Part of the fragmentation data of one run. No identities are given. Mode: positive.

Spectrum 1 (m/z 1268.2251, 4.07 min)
strong (>30%): 498.287 516.298 1031.589
medium (5-30%): 462.268 480.281 499.292 517.303 1032.594 1033.579 1033.606

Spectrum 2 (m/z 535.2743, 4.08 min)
strong (>30%): 148.006 208.063 337.250 462.267 463.271 484.250 500.214 502.262 518.220
medium (5-30%): 413.265

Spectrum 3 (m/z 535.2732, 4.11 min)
strong (>30%): 148.007 208.065 337.250 462.263 463.269 502.257
medium (5-30%): 413.268 484.247 500.214 518.221

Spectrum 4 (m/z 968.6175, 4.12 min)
strong (>30%): 462.269 463.273 480.276
medium (5-30%): 129.091 208.066 337.248 462.212 464.272 498.287 516.301

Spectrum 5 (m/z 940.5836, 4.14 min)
strong (>30%): 462.266
medium (5-30%): 208.066 337.252 338.260 463.268 480.273 481.283 498.288 499.295 516.297

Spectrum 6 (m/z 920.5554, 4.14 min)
strong (>30%): 208.066 462.267 463.274
medium (5-30%): 337.250 464.255 480.276 481.279 498.289 499.280 516.297

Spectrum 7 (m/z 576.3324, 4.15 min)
strong (>30%): 208.066 337.253 462.265
medium (5-30%): 126.022 209.065 213.166 338.259 463.268 464.268 480.280

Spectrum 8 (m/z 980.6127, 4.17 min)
strong (>30%): 462.266 463.267 498.285
medium (5-30%): 208.065 337.248 338.255 429.298 480.277 516.297 517.294

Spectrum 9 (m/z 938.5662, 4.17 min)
strong (>30%): 462.266
medium (5-30%): 208.065 337.252 463.270 480.277 481.280 498.287 499.283 516.301 517.304

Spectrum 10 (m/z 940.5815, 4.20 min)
strong (>30%): 462.267 463.272
medium (5-30%): 208.067 337.251 338.254 464.267 480.275 498.289 499.284 516.299

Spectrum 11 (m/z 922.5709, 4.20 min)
strong (>30%): 462.267
medium (5-30%): 208.064 337.248 338.257 463.268 464.268 480.276 481.280 498.288 516.295

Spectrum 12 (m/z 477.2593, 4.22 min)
strong (>30%): 345.218
medium (5-30%): 126.022 159.057 208.065 213.162 219.080 285.196 337.251 346.216 462.270

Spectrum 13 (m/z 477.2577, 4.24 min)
strong (>30%): 345.215
medium (5-30%): 126.022 159.055 208.065 213.166 219.077 285.195 337.245 346.221 462.271

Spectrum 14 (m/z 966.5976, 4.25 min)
strong (>30%): 462.266
medium (5-30%): 208.066 337.250 453.206 463.270 464.269 480.281 481.282 498.282 516.297

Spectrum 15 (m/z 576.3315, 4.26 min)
strong (>30%): 208.064 337.252 462.264
medium (5-30%): 126.022 209.067 255.211 319.244 338.256 463.263 480.273

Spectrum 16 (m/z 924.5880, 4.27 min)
strong (>30%): 462.266
medium (5-30%): 208.063 337.250 463.269 464.267 480.277 481.282 498.284 516.295 922.018

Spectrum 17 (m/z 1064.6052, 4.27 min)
strong (>30%): 462.266 480.278 498.290 516.299
medium (5-30%): 208.068 337.252 463.272 499.294 517.306 538.278

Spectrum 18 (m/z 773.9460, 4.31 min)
strong (>30%): 462.266 480.276 498.288 516.299
medium (5-30%): 208.065 337.251 463.270 481.282 499.292 517.304

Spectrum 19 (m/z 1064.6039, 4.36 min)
strong (>30%): 462.267 463.269 480.274 498.284 516.299
medium (5-30%): 208.063 337.249 481.277 517.298 538.280

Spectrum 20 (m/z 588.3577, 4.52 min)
strong (>30%): 126.023 191.144 251.182 253.194 294.206 391.299 516.312
medium (5-30%): 211.148 255.215 409.311

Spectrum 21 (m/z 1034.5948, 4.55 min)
strong (>30%): 462.267 480.276 516.299
medium (5-30%): 337.253 385.311 403.318 426.302 463.269 498.287 518.295

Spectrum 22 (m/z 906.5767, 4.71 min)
strong (>30%): 464.282
medium (5-30%): 339.270 462.274 465.283 466.284 482.285 500.306
weak (<5%): 201.166 208.062 502.314

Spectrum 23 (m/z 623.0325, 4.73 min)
strong (>30%): 477.988 540.005 558.017 623.033
medium (5-30%): 393.972 413.977 415.971 455.988 475.992 541.009

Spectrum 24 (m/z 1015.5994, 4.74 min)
strong (>30%): 462.266 464.280 465.284 500.303
medium (5-30%): 208.064 463.267 480.277 482.290 498.290 516.299

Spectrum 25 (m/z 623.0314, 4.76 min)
strong (>30%): 477.989 540.005 558.013 623.031
medium (5-30%): 393.970 413.976 415.972 455.985 475.994 541.010

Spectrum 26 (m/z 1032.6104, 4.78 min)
strong (>30%): 464.281
medium (5-30%): 208.064 399.322 462.270 465.285 466.285 482.292 500.303 501.306 522.286

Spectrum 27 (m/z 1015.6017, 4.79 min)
strong (>30%): 462.270 464.282
medium (5-30%): 208.064 337.250 463.263 465.288 480.282 498.288 500.304 516.300

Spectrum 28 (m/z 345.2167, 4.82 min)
strong (>30%): 173.074 219.077 285.196 345.217
medium (5-30%): 146.063 147.058 160.066 220.078 229.133 286.198

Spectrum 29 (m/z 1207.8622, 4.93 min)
strong (>30%): 355.263 373.273
medium (5-30%): 337.254 356.268 374.275 391.285 799.567 800.571 817.584 818.586

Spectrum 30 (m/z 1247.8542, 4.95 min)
strong (>30%): 431.276 839.565
medium (5-30%): 373.274 426.322 427.324 432.279 840.570 841.572
weak (<5%): 374.277 433.285

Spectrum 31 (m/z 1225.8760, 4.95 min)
strong (>30%): 355.263 373.272
medium (5-30%): 345.216 356.266 374.275 391.286 817.580 818.585
weak (<5%): 411.227 799.574

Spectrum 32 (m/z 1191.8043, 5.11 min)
strong (>30%): 411.249 429.260 799.511
medium (5-30%): 412.253 413.264 430.263 800.517 801.525 802.531 803.542

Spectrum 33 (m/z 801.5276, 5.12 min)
strong (>30%): 355.265 411.249 413.264 429.260
medium (5-30%): 356.264 373.272 412.253 414.269 430.263 431.273

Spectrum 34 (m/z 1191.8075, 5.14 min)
strong (>30%): 411.249 429.260
medium (5-30%): 412.252 413.265 430.264 799.513 800.514 801.525 802.523 803.541

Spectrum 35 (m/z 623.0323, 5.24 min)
strong (>30%): 477.990 540.006 558.016 623.032
medium (5-30%): 331.955 393.971 413.976 415.970 455.989 475.994

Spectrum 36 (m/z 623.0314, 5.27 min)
strong (>30%): 477.991 540.008 558.018 623.032
medium (5-30%): 393.971 413.972 415.973 455.982 475.994 541.012

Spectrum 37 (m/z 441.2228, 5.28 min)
strong (>30%): 441.219
medium (5-30%): 95.088 139.007 159.087 161.097 187.150 251.180 269.190 415.203 438.309

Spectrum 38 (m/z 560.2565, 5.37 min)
strong (>30%): 142.936 213.167 253.200 255.212 431.271
medium (5-30%): 109.108 135.121 215.176 447.203 525.277

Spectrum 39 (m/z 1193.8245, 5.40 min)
strong (>30%): 413.266 431.276 803.545 804.553
medium (5-30%): 411.252 414.269 432.280 433.282 454.285 805.548

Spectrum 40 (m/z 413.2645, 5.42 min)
strong (>30%): 413.263
weak (<5%): 109.104 119.088 145.102 159.116 161.132 253.198 254.199 273.185 355.264

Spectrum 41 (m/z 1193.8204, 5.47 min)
strong (>30%): 411.252 413.262 431.276 432.281 803.544 804.550
medium (5-30%): 412.258 413.197 414.267 801.523

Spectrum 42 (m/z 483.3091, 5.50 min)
strong (>30%): 483.302
medium (5-30%): 104.111 121.102 124.083 148.008 201.154 213.167 243.138 309.252 481.286

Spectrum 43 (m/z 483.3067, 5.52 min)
strong (>30%): 483.309
medium (5-30%): 95.067 107.086 148.001 184.073 208.065 243.210 260.100 423.294 439.320

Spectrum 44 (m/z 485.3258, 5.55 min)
strong (>30%): 485.322
medium (5-30%): 184.072 482.292 483.230 483.300
weak (<5%): 131.094 148.010 148.124 238.123 276.120

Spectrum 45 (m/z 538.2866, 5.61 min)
strong (>30%): 148.004 457.332 484.252
medium (5-30%): 303.235 395.257 413.267 421.309 439.308 441.328 502.242

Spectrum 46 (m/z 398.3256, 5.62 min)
strong (>30%): 144.103 398.324
medium (5-30%): 95.086 109.101 121.105 135.116 219.212 237.223 339.247 396.313

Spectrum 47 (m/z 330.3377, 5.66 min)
strong (>30%): 330.335
medium (5-30%): 106.091 312.323
weak (<5%): 121.103 151.053 173.096 174.103 225.040 299.056 313.334

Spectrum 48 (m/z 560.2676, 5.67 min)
strong (>30%): 560.260
medium (5-30%): 137.164 140.071 142.941 149.131 213.163 227.171 230.204 240.088 500.260

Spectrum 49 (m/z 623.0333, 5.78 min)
strong (>30%): 477.990 540.006 558.014 623.033
medium (5-30%): 331.956 393.967 413.975 415.973 455.988 475.994

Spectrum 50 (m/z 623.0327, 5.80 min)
strong (>30%): 477.991 540.006 558.014 623.034
medium (5-30%): 393.971 413.974 415.976 455.985 475.992 541.009

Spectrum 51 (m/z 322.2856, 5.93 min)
strong (>30%): 322.285
medium (5-30%): 126.039 126.064 139.068 252.269 253.273 294.293
weak (<5%): 111.086 140.078 152.084

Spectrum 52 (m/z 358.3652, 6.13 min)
strong (>30%): 358.366
medium (5-30%): 340.353
weak (<5%): 97.044 102.093 106.086 119.052 136.054 147.118 314.348 341.361

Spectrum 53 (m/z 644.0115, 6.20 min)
strong (>30%): 188.092 341.303
medium (5-30%): 206.107 220.038 294.068 341.257 342.305 560.301 560.336 561.332

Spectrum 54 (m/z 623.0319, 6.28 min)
strong (>30%): 477.989 540.007 558.017 623.034
medium (5-30%): 331.952 393.967 413.971 415.971 455.991 475.997

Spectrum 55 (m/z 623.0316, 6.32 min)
strong (>30%): 477.991 540.007 558.016 623.030
medium (5-30%): 331.954 393.971 413.979 415.973 455.987 475.992

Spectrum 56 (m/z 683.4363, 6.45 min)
strong (>30%): 683.431
medium (5-30%): 487.278
weak (<5%): 104.108 145.106 146.986 184.080 488.270 546.330 622.001 622.039

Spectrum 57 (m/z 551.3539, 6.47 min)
strong (>30%): 184.075 551.353
medium (5-30%): 104.107 341.304
weak (<5%): 125.001 185.077 207.997 258.097 461.267 462.266

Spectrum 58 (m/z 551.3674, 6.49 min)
strong (>30%): 184.074
medium (5-30%): 104.109 185.077
weak (<5%): 125.000 258.110 341.305 367.319 461.265 532.377

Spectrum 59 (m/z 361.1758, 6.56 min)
strong (>30%): 126.068 139.074 184.075 359.153
medium (5-30%): 105.028 154.035 155.092 157.100 264.265 357.163

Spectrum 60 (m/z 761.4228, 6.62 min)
strong (>30%): 761.425
medium (5-30%): 184.076
weak (<5%): 184.052 261.119 280.159 284.170 386.317 399.209 455.189 759.266

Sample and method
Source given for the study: animalia
Instrument: maXis
Preparation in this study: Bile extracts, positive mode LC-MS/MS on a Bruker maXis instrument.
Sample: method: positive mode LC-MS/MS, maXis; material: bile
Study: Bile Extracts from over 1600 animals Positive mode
